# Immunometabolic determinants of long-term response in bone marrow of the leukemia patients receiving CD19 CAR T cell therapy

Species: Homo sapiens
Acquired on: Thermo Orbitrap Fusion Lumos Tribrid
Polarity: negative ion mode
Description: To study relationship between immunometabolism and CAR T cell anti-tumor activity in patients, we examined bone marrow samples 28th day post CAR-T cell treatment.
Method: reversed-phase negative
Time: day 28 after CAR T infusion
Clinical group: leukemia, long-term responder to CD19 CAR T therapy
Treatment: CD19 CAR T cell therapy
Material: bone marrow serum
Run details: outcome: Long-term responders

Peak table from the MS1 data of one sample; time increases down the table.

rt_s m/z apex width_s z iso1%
773 627.030 9.4e5 27 - -
773 567.008 8.7e5 17 - -
773 559.021 8.6e5 38 - -
773 609.019 7.9e5 24 - -
773 591.010 7.7e5 23 - -
773 218.988 7.5e5 76 - -
773 705.022 7.3e5 13 - -
773 599.016 6.7e5 16 - -
773 146.987 6.0e5 112 - -
773 697.045 5.7e5 13 - -
773 593.026 5.4e5 6 - -
773 578.990 5.3e5 7 - -
773 142.993 5.3e5 51 - -
773 607.003 5.2e5 7 - -
773 233.004 5.0e5 51 - -
773 637.035 4.7e5 8 - -
773 729.017 4.5e5 4 - -
773 473.283 4.2e5 5 - -
773 605.006 1.1e6 10 - -
773 645.020 1.0e6 11 - -
773 502.996 9.6e5 25 - -
773 571.003 9.6e5 22 - -
773 607.023 9.6e5 27 - -
773 559.003 9.4e5 21 - -
773 507.009 9.1e5 32 - -
773 519.009 8.4e5 30 - -
773 528.993 8.4e5 25 - -
773 496.987 7.3e5 27 - -
773 525.000 7.2e5 29 - -
773 655.025 7.2e5 5 - -
773 392.980 7.2e5 22 - -
773 180.989 6.4e5 38 - -
773 533.025 5.6e5 35 - -
773 707.016 5.4e5 6 - -
773 462.984 4.8e5 29 - -
773 576.994 4.7e5 4 - -
773 566.990 4.6e5 23 - -
773 310.995 4.5e5 10 - -
773 377.023 4.2e5 7 - -
773 532.987 3.9e5 6 - -
774 669.018 9.9e5 7 - -
774 657.020 9.3e5 8 - -
774 541.013 9.2e5 29 - -
774 526.997 9.2e5 23 - -
774 677.027 8.1e5 22 - -
774 711.027 7.7e5 17 - -
774 610.997 6.5e5 10 - -
774 412.987 6.2e5 55 - -
774 641.008 6.1e5 7 - -
774 162.982 5.9e5 27 - -
774 474.984 5.4e5 36 - -
774 552.993 5.2e5 17 - -
774 556.987 5.2e5 2 - -
774 568.986 5.1e5 10 - -
774 870.548 5.1e5 4 - -
774 673.015 4.9e5 24 - -
774 584.999 4.8e5 6 - -
774 472.987 4.8e5 36 - -
774 564.993 4.7e5 8 - -
774 476.980 4.7e5 16 - -
774 454.977 4.5e5 22 - -
774 520.987 4.4e5 11 - -
774 127.001 3.9e5 4 - -
774 134.895 3.5e5 7 - -
775 464.999 1.2e6 36 - -
775 585.019 1.2e6 25 - -
775 572.999 1.2e6 11 - -
775 516.994 1.2e6 22 - -
775 479.284 1.1e6 4 - -
775 538.997 1.1e6 25 - -
775 480.993 1.1e6 29 - -
775 540.993 1.0e6 19 - -
775 625.013 9.6e5 20 - -
775 667.023 9.5e5 8 - -
775 683.033 9.5e5 14 - -
775 635.016 9.3e5 19 - -
775 633.000 8.8e5 10 - -
775 560.999 8.7e5 25 - -
775 508.986 8.6e5 16 - -
775 699.029 8.2e5 12 - -
775 600.993 7.9e5 8 - -
775 192.989 7.8e5 43 - -
775 501.018 7.7e5 44 - -
775 470.989 7.6e5 25 - -
775 697.012 7.6e5 8 - -
775 482.990 7.4e5 25 - -
775 368.979 6.9e5 24 - -
775 460.987 6.8e5 27 - -
775 595.002 6.7e5 24 - -
775 631.004 6.6e5 11 - -
775 530.990 6.5e5 25 - -
775 727.024 6.5e5 7 - -
775 671.036 6.5e5 8 - -
775 685.013 6.2e5 13 - -
775 598.997 6.1e5 4 - -
775 537.000 6.1e5 25 - -
775 244.985 6.0e5 54 - -
775 450.984 5.9e5 29 - -
775 498.984 5.7e5 26 - -
775 717.020 5.5e5 5 - -
775 428.981 5.5e5 10 - -
775 687.032 5.4e5 6 - -
775 722.514 5.2e5 11 - -
775 631.042 5.2e5 17 - -
775 617.005 4.8e5 5 - -
775 621.020 4.7e5 6 - -
775 609.000 4.5e5 7 - -
775 569.005 3.9e5 7 - -
775 510.984 3.8e5 2 - -
775 546.984 3.7e5 2 - -
775 248.960 1.1e6 7 - -
775 316.948 9.4e5 6 - -
775 665.006 8.4e5 8 - -
775 623.017 8.1e5 11 - -
775 695.017 7.7e5 10 - -
775 562.996 7.5e5 23 - -
775 709.033 7.4e5 26 - -
775 855.596 7.2e5 5 1 67
775 701.024 6.5e5 10 - -
775 257.005 5.1e5 40 - -
775 180.973 5.0e5 6 - -
775 200.998 4.9e5 50 - -
775 236.996 4.8e5 9 - -
775 294.982 4.6e5 89 - -
775 498.290 3.8e5 4 - -
776 766.540 4.5e5 5 - -
777 260.916 1.2e6 2 - -
777 136.895 4.6e5 4 - -
777 262.912 4.1e5 2 - -
777 113.926 2.9e5 11 - -
778 410.843 1.2e6 8 - -
778 261.914 1.0e6 13 - -
778 390.842 8.1e5 7 - -
778 626.762 7.9e5 2 - -
778 627.760 6.3e5 4 - -
778 775.690 3.9e5 4 - -
778 412.840 3.2e5 4 - -
778 128.929 2.7e5 4 - -
778 118.927 2.5e5 17 - -
778 562.750 2.5e5 4 - -
778 331.829 1.2e6 10 - -
778 409.845 1.2e6 9 - -
778 296.870 1.1e6 7 - -
778 556.778 1.0e6 3 - -
778 333.825 7.0e5 11 - -
778 557.776 7.0e5 7 - -
778 250.864 6.3e5 7 - -
778 480.758 5.6e5 7 - -
778 252.860 5.2e5 8 - -
778 411.841 4.5e5 8 - -
778 678.710 4.4e5 5 - -
778 679.707 4.4e5 7 - -
778 680.705 4.2e5 6 - -
778 479.760 4.0e5 7 - -
778 681.704 3.6e5 7 - -
778 150.916 3.5e5 8 - -
778 487.768 3.2e5 6 - -
778 358.847 3.2e5 5 - -
778 348.847 2.8e5 5 - -
778 950.491 2.2e5 12 - -
779 707.703 1.1e6 6 - -
779 346.849 9.5e5 7 - -
779 706.705 9.2e5 5 - -
779 708.701 8.6e5 6 1 63
779 705.707 7.0e5 5 - -
779 855.634 6.0e5 5 - -
779 856.631 5.5e5 5 1 86
779 496.779 5.5e5 7 1 39
779 854.636 5.3e5 5 - -
779 481.756 4.9e5 7 - -
779 206.874 4.2e5 7 - -
779 208.870 3.9e5 7 - -
779 784.652 3.9e5 3 - -
779 629.687 3.7e5 7 - -
779 612.718 2.7e5 6 - -
779 677.712 2.5e5 5 - -
779 106.927 2.4e5 8 - -
779 826.639 2.3e5 5 - -
779 664.677 2.2e5 7 - -
779 610.722 2.2e5 5 - -
779 781.632 2.1e5 6 - -
779 150.934 8.2e5 9 - -
779 936.575 8.1e5 5 - -
779 788.145 4.5e5 4 - -
779 178.297 4.1e5 3 - -
779 934.578 3.8e5 4 - -
779 787.147 2.8e5 5 - -
779 714.180 2.6e5 4 2 104
779 300.862 2.5e5 7 - -
779 850.109 2.5e5 4 - -
779 744.621 2.3e5 5 - -
779 1011.040 2.1e5 4 - -
779 301.861 2.0e5 4 - -
779 847.613 1.9e5 2 2 113
779 861.113 1.9e5 3 2 158
780 937.573 8.4e5 5 1 77
780 935.576 6.9e5 5 - -
780 711.650 4.2e5 5 - -
780 789.144 4.0e5 5 - -
780 746.616 4.0e5 7 1 71
780 760.649 3.2e5 5 - -
780 937.074 3.0e5 4 1 83
780 699.683 2.9e5 4 2 80
780 783.630 2.9e5 5 - -
780 762.645 2.8e5 4 - -
780 860.578 2.6e5 4 - -
780 827.637 2.0e5 6 - -
780 936.076 1.9e5 4 - -
780 997.469 1.9e5 5 - -
780 368.780 1.9e5 5 - -
780 713.182 1.9e5 3 - -
780 1006.557 1.8e5 2 - -
780 596.692 1.8e5 4 - -
780 773.150 1.7e5 4 - -
781 251.862 1.0e6 8 - -
781 862.574 6.8e5 5 - -
781 864.570 6.6e5 5 1 69
781 487.787 5.0e5 8 - -
781 569.708 3.2e5 6 1 49
781 745.618 3.1e5 6 - -
781 773.649 2.7e5 4 2 135
781 761.647 2.6e5 5 - -
781 628.689 2.6e5 7 - -
781 759.651 2.5e5 5 - -
781 462.791 2.4e5 8 - -
781 1013.037 2.3e5 3 - -
781 719.636 2.1e5 2 - -
781 998.040 1.7e5 2 - -
781 712.648 9.2e5 5 - -
781 563.718 8.4e5 7 - -
781 190.927 7.6e5 10 - -
781 863.571 6.7e5 5 - -
781 347.850 6.1e5 8 - -
781 861.576 4.9e5 5 - -
781 486.790 4.0e5 8 - -
781 196.922 3.7e5 8 - -
781 253.858 3.7e5 8 - -
781 864.107 3.7e5 4 - -
781 482.754 3.7e5 7 - -
781 207.872 3.0e5 8 - -
781 1085.503 2.7e5 4 1 82
781 850.609 2.3e5 4 - -
781 134.937 2.2e5 7 - -
781 1012.037 2.1e5 4 - -
781 923.076 2.0e5 4 - -
782 119.926 7.0e5 10 - -
782 313.863 5.3e5 8 - -
782 105.947 3.8e5 10 - -
782 782.632 3.0e5 5 - -
782 630.685 3.0e5 6 - -
782 463.789 2.0e5 5 - -
782 999.467 1.9e5 4 - -
782 562.719 1.7e5 5 - -
782 314.861 1.2e6 7 - -
782 485.771 1.2e6 8 1 26
782 299.863 1.2e6 8 - -
782 455.838 7.6e5 5 - -
782 456.837 7.4e5 5 - -
782 633.703 7.0e5 7 1 57
782 306.909 6.0e5 7 - -
782 605.766 5.4e5 4 1 63
782 604.768 5.2e5 4 - -
782 603.769 3.7e5 5 - -
782 270.870 3.6e5 7 - -
782 315.858 2.9e5 8 - -
782 416.786 2.8e5 6 - -
782 417.784 2.8e5 5 - -
782 309.905 2.5e5 7 - -
782 458.834 2.4e5 5 - -
782 753.696 2.1e5 5 - -
782 754.694 1.9e5 4 - -
782 224.865 1.7e5 4 - -
782 597.688 1.7e5 5 - -
783 158.979 8.3e5 10 - -
783 484.774 6.9e5 8 - -
783 334.824 6.1e5 10 - -
783 495.760 5.8e5 7 1 50
783 254.876 4.3e5 7 - -
783 457.835 3.9e5 5 - -
783 483.753 2.8e5 7 - -
783 454.841 2.7e5 7 - -
783 979.520 2.0e5 12 - -
783 461.794 1.8e5 5 - -
784 494.762 3.9e5 6 - -
784 308.907 3.7e5 5 - -
784 951.490 3.1e5 12 1 79
784 263.917 2.7e5 6 - -
784 413.005 1.7e5 11 - -
784 940.114 8.1e5 6 1 80
784 347.830 6.7e5 13 - -
784 395.833 3.1e5 13 - -
784 943.109 2.6e5 7 - -
784 731.164 2.4e5 9 - -
784 953.504 2.4e5 14 1 67
784 1089.043 2.3e5 4 1 103
784 137.892 2.2e5 14 - -
784 391.002 2.0e5 16 - -
785 621.743 6.2e5 4 1 61
785 243.909 3.7e5 11 - -
785 139.908 2.5e5 15 - -
785 288.837 2.1e5 8 - -
785 345.834 1.0e6 13 - -
785 620.745 7.1e5 4 - -
785 470.818 6.9e5 5 - -
785 540.801 6.3e5 4 1 36
785 619.747 5.1e5 4 - -
785 939.116 3.9e5 10 - -
785 547.742 2.5e5 2 - -
786 790.187 8.9e5 10 - -
786 394.834 7.4e5 9 - -
786 324.883 5.8e5 6 - -
786 539.804 5.1e5 5 - -
786 279.895 4.7e5 5 - -
786 391.872 3.7e5 6 - -
786 732.163 3.5e5 9 - -
786 183.898 3.3e5 14 - -
786 453.843 2.5e5 4 - -
786 921.143 2.3e5 8 - -
786 615.009 2.1e5 16 - -
786 371.014 2.1e5 11 - -
786 188.998 2.1e5 18 - -
786 538.805 2.0e5 4 - -
786 428.999 2.0e5 5 - -
786 475.809 2.0e5 3 - -
786 240.991 1.8e5 11 - -
786 602.771 1.8e5 4 - -
786 435.009 1.7e5 15 - -
786 497.006 1.7e5 12 - -
786 497.025 1.6e5 6 - -
786 467.016 1.6e5 13 - -
787 772.215 6.4e5 8 - -
787 304.914 5.7e5 5 - -
787 146.961 5.7e5 15 - -
787 348.828 3.6e5 12 - -
787 390.873 3.3e5 14 - -
787 364.843 2.8e5 9 - -
787 922.142 2.7e5 6 - -
787 452.845 2.5e5 3 - -
787 547.021 1.9e5 11 - -
787 427.003 1.8e5 5 - -
787 336.803 1.8e5 6 - -
787 214.994 1.8e5 21 - -
787 618.748 1.7e5 2 - -
787 553.012 1.7e5 12 - -
787 773.213 7.5e5 8 1 65
787 417.018 1.9e5 10 - -
788 382.809 5.2e5 7 - -
788 284.998 1.7e5 15 - -
788 384.806 2.5e5 8 - -
788 229.916 2.4e5 8 - -
788 757.245 2.3e5 11 1 73
788 383.014 2.2e5 17 - -
788 405.017 2.2e5 15 - -
788 262.995 2.2e5 13 - -
788 388.842 2.0e5 8 - -
788 383.808 2.0e5 6 - -
788 287.114 1.9e5 12 - -
788 447.010 1.9e5 14 - -
788 305.023 1.9e5 11 - -
788 430.996 1.9e5 12 - -
788 507.008 1.8e5 7 - -
788 394.996 1.8e5 14 - -
788 279.007 1.8e5 14 - -
788 461.006 1.8e5 14 - -
788 271.001 1.7e5 4 - -
788 329.161 1.7e5 12 - -
788 387.026 1.6e5 16 - -
788 789.186 1.6e5 16 - -
789 824.545 1.0e6 14 1 45
789 1138.588 6.0e5 6 1 52
789 860.172 3.8e5 10 1 73
789 762.508 3.7e5 14 1 45
789 341.004 3.7e5 11 - -
789 1183.594 3.0e5 7 - -
789 226.995 2.8e5 34 - -
789 616.363 2.8e5 8 - -
789 152.997 2.4e5 14 - -
789 333.018 2.3e5 11 - -
789 319.002 2.2e5 17 - -
789 397.011 2.0e5 8 - -
789 415.021 2.0e5 14 - -
789 521.183 1.9e5 10 - -
789 463.023 1.9e5 18 - -
789 455.015 1.9e5 16 - -
789 537.018 1.8e5 17 - -
789 419.033 1.8e5 4 - -
789 289.011 1.7e5 8 - -
789 320.998 1.7e5 10 - -
789 353.005 1.7e5 17 - -
789 346.995 1.7e5 21 - -
790 711.243 1.0e6 10 1 54
790 583.234 8.6e5 11 1 37
790 642.257 8.4e5 10 - -
790 850.561 5.9e5 14 1 53
790 746.554 5.7e5 13 1 44
790 826.559 5.3e5 12 1 42
790 800.545 5.0e5 10 - -
790 859.173 3.9e5 10 - -
790 744.554 3.8e5 13 - -
790 838.597 3.7e5 10 - -
